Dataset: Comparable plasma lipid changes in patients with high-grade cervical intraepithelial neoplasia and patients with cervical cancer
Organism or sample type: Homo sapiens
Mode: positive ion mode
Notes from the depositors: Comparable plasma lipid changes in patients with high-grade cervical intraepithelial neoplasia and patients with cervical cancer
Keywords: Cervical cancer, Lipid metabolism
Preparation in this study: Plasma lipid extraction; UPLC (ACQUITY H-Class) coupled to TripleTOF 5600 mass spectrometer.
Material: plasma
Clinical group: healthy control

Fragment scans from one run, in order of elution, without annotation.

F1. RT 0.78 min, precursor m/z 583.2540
299.1260 : 106; 299.1333 : 147; 299.1407 : 147; 299.1455 : 170; 561.8558 : 43; 581.4414 : 43; 583.2519 : 1000; 583.2621 : 636

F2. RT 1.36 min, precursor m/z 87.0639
59.0482 : 1000; 59.0547 : 500; 59.9583 : 500; 70.0350 : 500

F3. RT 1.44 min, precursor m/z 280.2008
149.0215 : 1000; 149.0250 : 927; 150.0201 : 300; 150.0236 : 722; 150.0288 : 698; 205.0825 : 176; 206.0873 : 524; 206.0913 : 449; 280.2015 : 100

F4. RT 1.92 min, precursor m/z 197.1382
113.0377 : 488; 152.9222 : 756; 155.0771 : 756; 197.1382 : 1000

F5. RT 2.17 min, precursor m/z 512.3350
59.0677 : 47; 184.0670 : 93; 327.1971 : 47; 383.9092 : 47; 411.2090 : 47; 435.3213 : 47; 495.3790 : 93; 512.3364 : 1000

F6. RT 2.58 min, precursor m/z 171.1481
59.0678 : 36; 70.0633 : 36; 72.0451 : 112; 89.0699 : 72; 94.0582 : 36; 97.0677 : 36; 101.0670 : 36; 171.1449 : 1000; 171.1486 : 703

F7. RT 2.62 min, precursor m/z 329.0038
98.9843 : 98; 174.9870 : 98; 174.9908 : 195; 174.9964 : 74; 175.0001 : 98; 176.9850 : 74; 250.9950 : 121; 250.9995 : 74; 252.9889 : 121; 252.9957 : 195; 253.0002 : 195; 284.1726 : 48; 328.9997 : 855; 329.0048 : 1000

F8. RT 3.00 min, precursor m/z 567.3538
104.1038 : 39; 508.2868 : 78; 509.2238 : 39; 509.2525 : 39; 509.3194 : 39; 511.2951 : 39; 511.3271 : 78; 515.7391 : 39; 567.3485 : 1000; 567.3586 : 805

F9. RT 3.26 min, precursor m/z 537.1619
281.0474 : 102; 282.0431 : 208; 477.1432 : 102; 480.3614 : 102; 504.0955 : 102; 504.1018 : 208; 504.1082 : 157; 520.1201 : 157; 520.1426 : 208; 537.1581 : 1000; 537.1647 : 842

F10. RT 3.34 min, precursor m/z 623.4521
127.0908 : 49; 614.9341 : 98; 615.4352 : 98; 623.4493 : 1000; 623.4563 : 853

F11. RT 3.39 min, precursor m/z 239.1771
84.0813 : 392; 89.0565 : 608; 133.0867 : 1000; 133.0899 : 608; 177.1127 : 392; 197.1047 : 608; 221.1579 : 196; 239.1795 : 608

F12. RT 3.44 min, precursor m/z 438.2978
239.1510 : 44; 266.2852 : 44; 284.2841 : 44; 364.2551 : 44; 420.2899 : 68; 421.3449 : 111; 421.3507 : 155; 438.2955 : 1000

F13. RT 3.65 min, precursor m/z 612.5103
279.2352 : 278; 357.0697 : 417; 595.4838 : 417; 595.5114 : 722; 612.5014 : 555; 612.5119 : 1000

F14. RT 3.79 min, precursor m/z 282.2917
57.0750 : 500; 265.1615 : 500; 265.2305 : 500; 265.2535 : 1000; 265.2581 : 1000; 267.2939 : 500

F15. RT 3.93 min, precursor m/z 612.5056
524.3640 : 156; 524.3770 : 313; 524.3867 : 313; 525.3740 : 195; 595.4590 : 118; 612.5078 : 1000

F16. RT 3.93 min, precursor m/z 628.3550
546.3278 : 185; 546.3378 : 231; 546.3444 : 276; 546.3510 : 321; 546.3575 : 321; 546.3675 : 276; 628.3477 : 945; 628.3548 : 1000

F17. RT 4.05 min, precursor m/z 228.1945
67.0534 : 109; 95.0832 : 109; 97.0997 : 109; 147.1167 : 109; 175.1457 : 223; 175.1513 : 223; 193.1496 : 109; 193.1594 : 223; 211.1627 : 109; 211.1729 : 277; 228.1909 : 1000

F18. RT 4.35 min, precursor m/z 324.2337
59.0666 : 54; 112.0770 : 109; 205.0786 : 109; 279.1503 : 109; 279.1574 : 277; 307.2324 : 54; 307.2918 : 54; 324.2374 : 1000

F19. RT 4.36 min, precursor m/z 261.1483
59.0613 : 500; 59.0667 : 500; 101.9852 : 500; 113.0589 : 500; 147.0482 : 500; 149.0199 : 500; 149.0268 : 1000; 170.9767 : 500; 178.0710 : 500; 190.1393 : 500; 200.9676 : 1000; 202.9776 : 500; 203.0964 : 500; 215.1313 : 500; 216.8589 : 500

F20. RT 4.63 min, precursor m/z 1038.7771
221.1431 : 48; 568.4493 : 96; 956.2158 : 48; 957.0985 : 48; 976.6927 : 96; 976.9576 : 48; 977.0901 : 48; 977.6423 : 48; 1038.7739 : 1000; 1038.7831 : 651; 1038.7921 : 852

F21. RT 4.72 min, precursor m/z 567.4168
135.1172 : 138; 185.1251 : 138; 549.4008 : 214; 549.4107 : 214; 550.4644 : 69; 560.7585 : 69; 567.4161 : 1000; 567.4229 : 1000

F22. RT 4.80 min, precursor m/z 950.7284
392.8813 : 35; 764.7721 : 35; 784.8251 : 35; 805.4182 : 35; 826.7655 : 35; 845.0208 : 35; 846.0191 : 35; 846.6151 : 35; 846.8947 : 35; 847.0509 : 35; 856.8080 : 35; 857.7678 : 35; 888.6752 : 35; 950.7145 : 560; 950.7276 : 1000; 950.7363 : 858

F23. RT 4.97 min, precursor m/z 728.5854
177.1163 : 46; 642.7955 : 46; 664.1658 : 46; 668.3453 : 46; 668.7252 : 46; 668.8275 : 46; 668.8823 : 46; 671.7209 : 46; 728.5802 : 1000; 728.5955 : 622

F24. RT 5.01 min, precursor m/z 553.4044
59.0654 : 51; 184.0765 : 51; 185.0766 : 51; 465.0101 : 51; 468.8203 : 51; 491.1680 : 51; 491.2870 : 51; 491.9261 : 51; 493.1333 : 51; 493.1992 : 51; 509.1626 : 51; 509.9312 : 51; 509.9983 : 51; 553.4045 : 1000

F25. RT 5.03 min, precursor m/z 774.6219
607.8478 : 53; 609.0083 : 53; 662.7524 : 53; 668.7347 : 53; 668.8334 : 53; 687.0689 : 53; 712.0496 : 53; 712.6794 : 53; 712.7435 : 53; 712.8265 : 53; 712.9246 : 53; 713.0264 : 53; 714.1587 : 53; 714.8611 : 53; 716.6982 : 53; 757.6138 : 107; 772.2715 : 107; 774.6174 : 781; 774.6252 : 1000; 774.6331 : 834

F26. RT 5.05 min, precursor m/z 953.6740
231.8206 : 51; 521.6531 : 51; 711.5530 : 51; 728.5759 : 51; 831.8635 : 51; 832.0101 : 51; 832.9193 : 51; 838.9446 : 51; 860.9941 : 51; 861.6161 : 51; 861.7571 : 51; 863.1014 : 51; 868.1271 : 51; 953.6659 : 525; 953.6833 : 1000

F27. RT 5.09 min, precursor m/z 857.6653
516.7697 : 44; 671.9078 : 44; 673.8283 : 44; 678.0710 : 44; 693.8981 : 44; 709.7382 : 44; 725.9627 : 44; 733.8184 : 44; 734.1476 : 44; 777.5752 : 44; 794.6526 : 44; 795.9396 : 44; 796.2347 : 44; 797.7544 : 44; 798.2253 : 44; 839.5677 : 92; 857.6650 : 1000; 857.6774 : 820

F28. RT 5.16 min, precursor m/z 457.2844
88.1148 : 54; 323.2252 : 54; 369.0138 : 54; 370.2769 : 54; 371.9727 : 54; 372.1607 : 54; 374.9105 : 54; 381.3008 : 54; 381.4001 : 54; 457.2859 : 1000

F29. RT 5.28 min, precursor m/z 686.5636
149.0185 : 61; 669.5488 : 121; 686.5643 : 1000

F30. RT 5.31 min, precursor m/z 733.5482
503.7991 : 44; 537.8675 : 44; 569.8317 : 44; 608.8563 : 44; 609.7700 : 44; 610.3563 : 44; 628.8975 : 44; 629.3582 : 44; 651.7605 : 44; 655.1881 : 44; 672.3107 : 44; 673.2928 : 44; 675.7441 : 44; 687.9891 : 44; 733.5389 : 1000; 733.5504 : 862

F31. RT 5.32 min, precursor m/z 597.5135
59.0710 : 46; 161.1298 : 46; 492.4314 : 46; 493.1842 : 46; 496.2734 : 46; 517.3737 : 46; 580.4543 : 92; 580.4883 : 142; 597.5163 : 1000

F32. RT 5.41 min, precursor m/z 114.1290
68.0545 : 1000; 69.0664 : 1000; 69.0735 : 1000; 70.0409 : 1000; 72.0907 : 1000; 79.0543 : 1000; 96.0778 : 1000; 96.0930 : 1000; 97.0706 : 1000

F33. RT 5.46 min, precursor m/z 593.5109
584.9257 : 446; 593.5031 : 1000; 593.5099 : 1000

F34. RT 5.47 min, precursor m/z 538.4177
283.0541 : 333; 417.0321 : 163; 505.0972 : 252; 521.1279 : 252; 521.1408 : 333; 521.1505 : 252; 538.4118 : 1000; 538.4216 : 1000

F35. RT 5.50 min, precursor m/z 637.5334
637.3018 : 108; 637.4409 : 177; 637.4516 : 354; 637.4623 : 896; 637.4694 : 604; 637.4766 : 1000; 637.4837 : 497; 637.4908 : 358; 637.5158 : 361; 637.5265 : 649; 637.5408 : 361; 637.5479 : 319; 637.5586 : 212; 637.9511 : 108; 637.9653 : 285; 637.9761 : 319

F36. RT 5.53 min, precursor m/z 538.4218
281.0491 : 98; 282.0495 : 98; 283.0423 : 98; 417.0206 : 98; 505.1099 : 98; 521.1279 : 152; 521.1633 : 152; 538.4150 : 853; 538.4282 : 1000

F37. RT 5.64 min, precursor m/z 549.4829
540.8895 : 277; 541.4088 : 168; 549.4833 : 1000

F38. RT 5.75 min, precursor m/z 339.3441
322.3169 : 85; 339.3487 : 1000

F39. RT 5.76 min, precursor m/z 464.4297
447.1103 : 299; 447.1222 : 250; 447.1431 : 201; 447.3941 : 549; 447.4031 : 701; 447.4091 : 1000; 447.4150 : 500; 464.4324 : 652

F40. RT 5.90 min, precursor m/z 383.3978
59.0602 : 103; 59.0678 : 103; 296.2112 : 52; 298.8017 : 52; 298.8749 : 52; 300.1930 : 52; 301.1313 : 52; 301.1386 : 314; 301.1435 : 160; 301.1509 : 103; 338.3397 : 160; 383.3928 : 1000; 383.3983 : 737

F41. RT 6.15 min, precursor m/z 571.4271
562.9082 : 150; 562.9250 : 233; 562.9316 : 233; 563.4246 : 150; 571.4347 : 1000

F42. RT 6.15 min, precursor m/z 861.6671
571.3502 : 46; 622.0457 : 46; 693.8196 : 46; 716.7942 : 46; 739.4935 : 46; 755.9517 : 46; 779.8340 : 46; 792.5070 : 46; 798.6402 : 46; 799.6068 : 46; 799.7866 : 46; 800.6219 : 46; 800.9418 : 46; 801.7657 : 46; 817.7270 : 46; 817.7714 : 46; 861.6664 : 1000; 861.6788 : 621

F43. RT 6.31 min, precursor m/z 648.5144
125.0032 : 47; 184.0577 : 47; 184.0692 : 93; 185.0770 : 93; 401.0845 : 47; 450.2763 : 47; 461.9659 : 47; 462.2939 : 47; 476.2719 : 47; 483.2288 : 47; 498.9650 : 47; 500.7877 : 47; 524.8273 : 47; 545.1335 : 47; 546.8834 : 47; 648.5074 : 1000; 648.5218 : 953

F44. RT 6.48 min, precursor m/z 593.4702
584.9456 : 140; 593.4681 : 1000; 593.4784 : 810

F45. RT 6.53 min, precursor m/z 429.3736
59.0644 : 109; 165.0848 : 217; 429.3725 : 1000

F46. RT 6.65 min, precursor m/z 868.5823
624.8125 : 48; 682.7967 : 48; 690.5384 : 48; 717.9079 : 48; 718.8584 : 48; 736.9380 : 48; 765.0079 : 48; 775.5641 : 48; 783.0701 : 48; 788.7817 : 48; 802.7914 : 48; 804.9467 : 48; 806.8799 : 48; 817.6394 : 48; 868.5704 : 790; 868.5787 : 1000; 868.5871 : 1000

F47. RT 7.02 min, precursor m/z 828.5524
184.0670 : 44; 766.7503 : 44; 766.8051 : 44; 828.5539 : 1000

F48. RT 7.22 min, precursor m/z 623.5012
99.1192 : 54; 623.4992 : 1000; 623.5062 : 897

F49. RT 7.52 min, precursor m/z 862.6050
804.5335 : 492; 804.5496 : 492; 804.5576 : 599; 804.5656 : 765; 862.5967 : 893; 862.6050 : 1000

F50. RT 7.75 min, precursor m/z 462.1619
340.9978 : 89; 341.0212 : 138; 429.0800 : 182; 429.0858 : 271; 429.0975 : 365; 445.1042 : 591; 445.1131 : 1000; 445.1191 : 907; 462.1630 : 453

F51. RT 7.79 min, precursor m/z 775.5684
184.0826 : 44; 744.6736 : 28; 775.5623 : 1000; 775.5781 : 767
